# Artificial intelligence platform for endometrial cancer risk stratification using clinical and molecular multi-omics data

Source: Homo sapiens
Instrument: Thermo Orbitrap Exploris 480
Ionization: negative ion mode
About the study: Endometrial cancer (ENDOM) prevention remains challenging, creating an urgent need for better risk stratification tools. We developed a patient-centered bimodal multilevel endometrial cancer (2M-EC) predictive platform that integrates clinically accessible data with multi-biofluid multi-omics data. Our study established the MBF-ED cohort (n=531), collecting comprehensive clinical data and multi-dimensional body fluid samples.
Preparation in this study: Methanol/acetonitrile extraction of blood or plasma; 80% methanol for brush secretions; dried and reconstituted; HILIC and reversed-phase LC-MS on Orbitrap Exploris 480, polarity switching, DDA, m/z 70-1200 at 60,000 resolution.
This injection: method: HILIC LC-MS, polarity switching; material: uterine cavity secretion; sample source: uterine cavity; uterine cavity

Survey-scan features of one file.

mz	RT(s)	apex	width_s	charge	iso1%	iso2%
119.035	295	8.3e5	15	-	-	-
219.077	295	4.7e5	7	-	-	-
99.009	295	3.8e5	5	-	-	-
209.095	296	5.2e5	25	-	-	-
385.162	296	2.9e5	6	1	16	-
226.083	297	2.6e6	9	1	12	-
74.025	297	2.6e6	6	1	2	-
337.125	297	3.9e5	5	-	-	-
116.035	297	2.9e6	6	1	4	-
174.056	297	9.6e5	7	1	13	30
190.051	297	7.6e5	7	-	-	-
288.157	297	4.6e5	6	-	-	-
166.018	297	4.4e5	9	-	-	-
253.060	297	3.0e5	6	-	-	-
323.110	298	7.9e5	6	1	9	-
235.072	298	5.6e5	7	-	-	-
327.265	298	3.0e5	6	-	-	-
99.009	299	3.9e5	13	-	-	-
122.072	299	3.7e5	11	-	-	-
437.252	299	2.5e5	5	-	-	-
365.120	299	4.6e5	8	1	13	-
144.067	299	3.9e5	6	-	-	-
613.109	300	6.1e5	10	1	23	-
130.051	300	5.5e5	7	-	-	-
357.109	300	3.6e5	7	-	-	-
166.062	300	3.0e5	15	-	-	-
369.134	301	1.2e6	5	1	17	-
787.847	301	2.6e5	14	-	-	-
222.135	301	9.6e5	11	1	11	-
328.107	301	6.9e5	6	1	14	-
328.045	302	7.8e5	5	1	11	-
187.109	303	1.9e6	7	1	8	-
230.047	303	8.7e5	7	1	11	-
151.007	303	4.8e5	15	-	-	-
113.036	303	3.2e5	12	-	-	-
230.010	303	3.2e5	6	-	-	-
543.279	304	8.4e5	5	1	25	-
137.036	304	7.2e5	7	1	8	-
163.061	304	3.0e5	11	-	-	-
154.062	305	7.5e5	7	1	7	-
